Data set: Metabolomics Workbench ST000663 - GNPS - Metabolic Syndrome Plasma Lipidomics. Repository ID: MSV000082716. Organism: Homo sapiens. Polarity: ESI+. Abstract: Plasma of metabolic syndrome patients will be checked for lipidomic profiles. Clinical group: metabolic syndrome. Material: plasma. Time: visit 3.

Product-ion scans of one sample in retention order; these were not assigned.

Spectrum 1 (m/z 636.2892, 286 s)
mz: [509.170, 621.314]
i: [25, 100]

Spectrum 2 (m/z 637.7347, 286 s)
mz: [223.050, 271.203, 279.113, 335.181, 453.120, 509.184, 565.245, 621.308]
i: [4, 5, 6, 7, 9, 39, 26, 100]

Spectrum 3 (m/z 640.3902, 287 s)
mz: [280.118, 336.180, 337.183, 454.125, 455.128, 510.188, 511.191, 566.249, 567.253, 622.313, 623.314]
i: [4, 5, 4, 7, 7, 20, 30, 10, 29, 13, 100]

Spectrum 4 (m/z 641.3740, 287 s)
mz: [455.128, 511.191, 512.193, 567.256, 568.254, 623.314, 624.319]
i: [4, 14, 16, 7, 17, 17, 100]

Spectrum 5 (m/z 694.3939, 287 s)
mz: [74.098, 173.158, 184.076, 185.077, 509.191, 565.245, 579.537, 579.561, 621.303, 694.403]
i: [15, 2, 2, 2, 3, 8, 11, 1, 18, 100]

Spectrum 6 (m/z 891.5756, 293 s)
mz: [163.113, 179.106, 217.158, 219.174, 306.111, 468.213, 519.200, 524.275, 575.259, 582.316, 630.316, 631.324, 686.390, 687.386, 742.440, 743.452, 744.458, 800.487, 874.540, 891.580]
i: [9, 4, 10, 93, 10, 13, 35, 45, 42, 4, 11, 88, 5, 39, 10, 32, 8, 14, 5, 100]

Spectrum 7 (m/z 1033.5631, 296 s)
mz: [413.266, 643.291, 1033.567]
i: [44, 88, 100]

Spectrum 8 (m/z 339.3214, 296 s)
mz: [57.074, 71.088, 77.039, 81.071, 85.106, 95.086, 98.976, 109.103, 116.984, 123.120, 158.996, 159.030, 172.946, 177.007, 218.916, 219.019, 219.048, 219.062, 237.063, 249.257, 267.269, 278.979, 304.225]
i: [20, 19, 4, 20, 4, 14, 59, 11, 11, 5, 100, 13, 6, 20, 9, 46, 6, 6, 5, 14, 52, 8, 4]

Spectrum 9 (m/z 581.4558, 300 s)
mz: [59.066, 119.034, 119.093, 165.092, 177.093, 236.158, 300.124, 414.295, 415.353, 426.336, 426.359, 504.372, 521.379, 545.481, 546.393, 546.416, 546.505, 563.418, 563.493, 563.514, 564.369, 564.410, 564.492]
i: [9, 6, 4, 11, 10, 6, 7, 13, 5, 11, 8, 18, 12, 9, 15, 11, 6, 100, 9, 6, 34, 6, 37]

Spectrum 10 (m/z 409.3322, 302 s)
mz: [71.086, 127.155, 149.024, 149.057, 150.026, 151.073, 151.078, 165.091, 167.031, 168.036, 177.096, 191.106, 251.166, 279.146, 280.157, 303.228, 392.283, 392.311, 409.332]
i: [10, 5, 100, 6, 49, 4, 7, 9, 9, 5, 14, 12, 7, 6, 19, 6, 61, 7, 43]

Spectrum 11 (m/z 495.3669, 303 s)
mz: [125.058, 153.055, 413.260, 419.354, 495.366]
i: [19, 25, 14, 100, 64]

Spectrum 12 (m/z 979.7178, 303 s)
mz: [431.318, 485.354, 517.350, 687.050, 697.528, 698.523, 979.719]
i: [12, 64, 100, 5, 13, 7, 43]

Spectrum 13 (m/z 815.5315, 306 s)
mz: [163.109, 184.071, 185.078, 219.174, 514.460, 514.483, 638.432, 638.463, 658.389, 686.373, 686.385, 697.506, 789.466, 797.553, 797.579, 798.519, 815.542]
i: [11, 35, 7, 64, 69, 8, 21, 28, 10, 4, 20, 29, 4, 12, 8, 8, 100]

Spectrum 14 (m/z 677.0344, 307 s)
mz: [125.000, 184.074, 185.077]
i: [4, 100, 19]

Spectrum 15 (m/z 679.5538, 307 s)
mz: [59.063, 124.999, 184.074, 185.076, 186.078, 187.081, 622.477, 623.470, 661.547, 675.537, 676.540, 679.549]
i: [2, 1, 25, 15, 13, 4, 3, 1, 1, 3, 5, 100]

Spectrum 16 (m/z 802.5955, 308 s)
mz: [184.074, 784.582, 802.588]
i: [23, 100, 75]

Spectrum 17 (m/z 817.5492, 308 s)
mz: [163.112, 179.106, 184.072, 219.174, 364.188, 444.217, 470.226, 475.264, 503.295, 526.287, 576.280, 582.352, 632.332, 670.373, 688.342, 688.398, 713.475, 713.497, 731.492, 731.516, 744.459, 757.537, 775.522, 800.517, 817.552]
i: [6, 10, 4, 30, 8, 3, 21, 3, 12, 14, 6, 7, 16, 3, 3, 54, 6, 8, 5, 7, 29, 17, 3, 24, 100]

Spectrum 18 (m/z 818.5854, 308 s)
mz: [179.105, 184.073, 219.174, 220.176, 526.296, 527.299, 632.332, 633.332, 689.397, 745.456, 758.538, 760.569, 782.576, 784.585, 800.580, 801.518, 818.581]
i: [2, 27, 5, 2, 2, 2, 1, 3, 10, 3, 5, 1, 3, 23, 31, 4, 100]

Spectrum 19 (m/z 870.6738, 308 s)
mz: [149.025, 167.035, 184.074, 261.148, 279.157, 391.284, 408.305, 445.370, 463.379, 480.403, 675.539, 676.544, 682.569, 697.515, 697.540, 698.521, 752.526, 810.472, 810.514, 812.589, 852.610, 870.665]
i: [20, 11, 15, 4, 10, 100, 4, 5, 6, 6, 5, 46, 6, 17, 11, 6, 5, 23, 5, 6, 17, 15]

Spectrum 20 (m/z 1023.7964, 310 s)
mz: [184.074, 514.459, 519.497, 638.447, 675.543, 686.529, 697.524, 1005.654, 1023.796]
i: [13, 5, 4, 15, 90, 4, 83, 6, 100]

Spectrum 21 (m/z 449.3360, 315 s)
mz: [59.063, 271.124, 419.239, 449.339]
i: [97, 7, 40, 100]

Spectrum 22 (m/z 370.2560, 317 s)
mz: [86.097, 162.946, 180.959, 180.979, 222.016, 262.249, 264.260, 361.252, 370.261]
i: [5, 17, 8, 2, 9, 23, 8, 34, 100]

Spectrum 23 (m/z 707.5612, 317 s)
mz: [184.074, 494.479, 500.476, 524.504, 524.535, 648.490, 705.379, 707.566]
i: [2, 2, 2, 16, 1, 27, 1, 100]

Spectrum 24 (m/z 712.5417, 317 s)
mz: [184.073, 500.477, 518.499, 540.481, 664.468, 701.557, 712.535]
i: [51, 5, 6, 34, 44, 88, 100]

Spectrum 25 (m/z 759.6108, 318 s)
mz: [184.073, 701.558]
i: [30, 100]

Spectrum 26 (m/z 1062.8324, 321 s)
mz: [184.073, 540.473, 664.464, 701.559, 712.547, 723.539, 724.542, 804.078, 1062.819]
i: [8, 3, 9, 57, 4, 48, 3, 3, 100]

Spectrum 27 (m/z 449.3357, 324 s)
mz: [59.061, 167.071, 432.355, 449.335]
i: [64, 8, 100, 87]

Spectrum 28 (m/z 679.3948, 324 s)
mz: [59.063, 124.997, 184.072, 185.076, 621.332, 677.206, 679.396]
i: [5, 1, 14, 4, 3, 2, 100]

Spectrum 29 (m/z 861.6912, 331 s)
mz: [184.079, 185.076, 263.252, 413.269, 414.266, 414.288, 415.214, 415.274, 415.287, 431.363, 469.362, 470.364, 518.522, 519.502, 601.514, 626.388, 655.352, 774.567, 801.499, 801.523, 843.578, 844.555]
i: [9, 7, 4, 25, 14, 11, 12, 13, 5, 22, 14, 6, 6, 10, 100, 9, 11, 56, 15, 7, 30, 15]

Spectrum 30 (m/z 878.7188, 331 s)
mz: [431.352, 432.359, 601.518, 861.543]
i: [52, 8, 100, 13]

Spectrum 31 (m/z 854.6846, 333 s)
mz: [149.022, 167.033, 279.157, 391.282, 429.371, 810.493]
i: [17, 6, 9, 100, 32, 4]

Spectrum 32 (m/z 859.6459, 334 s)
mz: [184.071, 413.266, 469.311, 469.367, 842.475, 859.655]
i: [8, 100, 6, 14, 4, 92]

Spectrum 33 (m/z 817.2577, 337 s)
mz: [59.062, 59.070, 179.105, 184.074, 219.176, 233.194, 235.174, 569.479, 615.534, 730.533, 730.564, 753.531, 758.564, 785.982, 787.037, 795.019, 799.548, 800.530, 817.259]
i: [9, 4, 4, 19, 11, 4, 3, 5, 6, 58, 11, 5, 8, 5, 4, 5, 5, 5, 100]

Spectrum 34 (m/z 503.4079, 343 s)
mz: [69.078, 111.115, 137.058, 165.054, 167.070, 179.069, 191.101, 203.106, 205.129, 207.103, 227.171, 249.172, 307.303, 401.349, 413.321, 415.368, 419.348, 431.349, 443.352, 445.346, 461.360, 468.292, 473.404, 486.294, 503.404]
i: [6, 7, 4, 5, 37, 6, 4, 4, 13, 18, 7, 10, 4, 20, 9, 12, 5, 92, 49, 5, 13, 7, 21, 21, 100]

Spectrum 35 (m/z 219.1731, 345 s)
mz: [98.976, 119.093, 158.996, 159.032, 159.044, 177.045, 203.143, 219.175]
i: [84, 4, 8, 4, 4, 10, 21, 100]

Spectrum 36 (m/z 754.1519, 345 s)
mz: [125.002, 184.072, 543.482, 570.448, 703.564, 725.565, 726.552, 727.588, 735.590]
i: [7, 100, 4, 4, 6, 6, 13, 10, 5]

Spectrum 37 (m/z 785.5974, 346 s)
mz: [184.073, 185.075, 219.176, 220.180, 542.485, 666.475, 725.555, 756.554, 780.560]
i: [37, 7, 12, 6, 9, 14, 100, 11, 9]

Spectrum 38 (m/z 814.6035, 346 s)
mz: [184.073, 756.552, 780.553, 781.557, 814.606]
i: [16, 100, 7, 5, 17]

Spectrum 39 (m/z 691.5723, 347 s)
mz: [184.073, 691.568]
i: [62, 100]

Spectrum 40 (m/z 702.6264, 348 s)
mz: [124.998, 184.073, 429.084]
i: [4, 100, 5]

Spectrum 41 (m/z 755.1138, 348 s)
mz: [124.996, 184.072, 542.490, 667.493, 704.576, 725.549, 730.034]
i: [8, 100, 12, 5, 8, 10, 8]

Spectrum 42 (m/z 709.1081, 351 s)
mz: [184.075, 185.076, 186.078, 187.080, 350.241, 649.507]
i: [100, 68, 56, 8, 6, 8]

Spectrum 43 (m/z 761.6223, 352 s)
mz: [184.074, 703.574]
i: [29, 100]

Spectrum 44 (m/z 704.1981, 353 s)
mz: [125.000, 184.073, 685.562]
i: [6, 100, 4]

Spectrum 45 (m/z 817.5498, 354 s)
mz: [163.112, 179.104, 184.073, 185.076, 219.173, 364.177, 467.241, 470.226, 518.275, 519.242, 526.293, 560.246, 576.271, 583.490, 583.518, 632.330, 688.389, 688.420, 744.446, 744.479, 772.534, 782.563, 783.573, 784.559, 784.603, 800.492, 806.565, 808.568]
i: [7, 19, 60, 5, 100, 11, 5, 23, 14, 9, 21, 16, 7, 15, 24, 15, 18, 12, 23, 8, 6, 15, 25, 21, 20, 20, 44, 18]

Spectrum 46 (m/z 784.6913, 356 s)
mz: [184.073, 185.076, 186.077, 782.051]
i: [100, 39, 16, 9]

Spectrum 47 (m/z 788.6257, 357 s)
mz: [184.073, 361.272, 603.533, 647.499, 728.525, 776.579, 777.587, 782.565, 783.574, 788.618]
i: [33, 5, 40, 72, 3, 11, 11, 12, 8, 100]

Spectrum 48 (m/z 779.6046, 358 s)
mz: [184.074, 185.077, 186.083, 574.506, 595.466, 596.477, 606.564, 720.473, 729.587, 751.583, 756.550, 757.556, 758.509, 758.563, 759.574, 776.586]
i: [100, 9, 7, 7, 7, 22, 5, 28, 6, 5, 35, 46, 6, 49, 11, 6]

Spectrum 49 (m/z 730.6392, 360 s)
mz: [184.074, 185.077, 712.581]
i: [100, 19, 4]

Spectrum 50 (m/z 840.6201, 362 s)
mz: [184.074, 782.564]
i: [15, 100]

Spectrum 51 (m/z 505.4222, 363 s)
mz: [165.094, 167.085, 179.074, 403.344, 403.364, 417.382, 433.362, 445.367, 463.374, 505.428]
i: [7, 7, 7, 9, 22, 11, 7, 100, 16, 65]
